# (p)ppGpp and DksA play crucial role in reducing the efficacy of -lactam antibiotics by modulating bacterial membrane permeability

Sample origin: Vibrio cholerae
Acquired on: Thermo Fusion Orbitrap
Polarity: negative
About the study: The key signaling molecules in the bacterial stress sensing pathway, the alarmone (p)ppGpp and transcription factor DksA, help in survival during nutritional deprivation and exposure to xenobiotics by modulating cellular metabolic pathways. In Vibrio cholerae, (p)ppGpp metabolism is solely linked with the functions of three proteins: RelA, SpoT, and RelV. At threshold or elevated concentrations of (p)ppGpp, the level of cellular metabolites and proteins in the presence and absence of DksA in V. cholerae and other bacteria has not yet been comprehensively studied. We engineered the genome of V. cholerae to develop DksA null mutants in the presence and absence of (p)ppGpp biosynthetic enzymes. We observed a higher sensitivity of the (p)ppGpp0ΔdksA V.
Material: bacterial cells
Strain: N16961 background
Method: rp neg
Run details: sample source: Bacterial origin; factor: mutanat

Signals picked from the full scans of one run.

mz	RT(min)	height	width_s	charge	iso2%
305.8608	0.05	3.5e4	6	-	-
205.9233	0.05	3.0e4	10	-	-
100.9533	0.05	1.8e4	11	-	-
155.8969	0.08	2.2e4	17	-	-
304.9090	0.08	1.7e4	18	-	-
321.8992	0.14	5.4e3	12	-	-
471.8368	0.14	4.7e3	16	-	-
310.8579	0.14	4.4e3	14	-	-
147.0298	0.17	4.7e3	21	-	-
73.0293	0.17	4.0e3	21	-	-
142.9750	0.17	3.7e3	18	-	-
90.0276	0.20	6.2e3	23	-	-
318.8722	0.20	4.7e3	14	-	-
160.8437	0.20	3.5e3	11	-	-
617.2250	0.20	3.0e3	12	-	-
179.9811	0.23	5.6e3	21	-	-
163.8819	0.23	3.1e3	19	-	-
410.8234	0.23	3.0e3	18	-	-
112.0038	0.23	2.7e3	12	-	-
249.9423	0.26	4.1e3	23	-	-
288.9146	0.26	3.9e3	19	-	-
342.8774	0.26	3.8e3	14	-	-
124.8944	0.29	7.5e3	21	-	-
328.8308	0.29	5.7e3	12	-	-
114.9895	0.29	5.1e3	14	-	-
194.9886	0.29	5.1e3	23	-	-
263.9556	0.29	4.8e3	21	-	-
148.9496	0.29	4.7e3	14	-	-
439.8366	0.29	4.5e3	12	-	-
232.7641	0.32	6.4e3	12	-	-
152.9253	0.32	6.0e3	19	-	-
138.8901	0.32	4.0e3	14	-	-
542.8219	0.32	3.9e3	9	-	-
165.9089	0.32	3.6e3	12	-	-
204.9369	0.32	3.3e3	14	-	-
207.9761	0.35	5.8e3	19	-	-
156.8947	0.35	5.1e3	14	-	-
462.8784	0.35	4.5e3	16	-	-
193.9322	0.35	4.3e3	16	-	-
304.8696	0.35	2.9e3	11	-	-
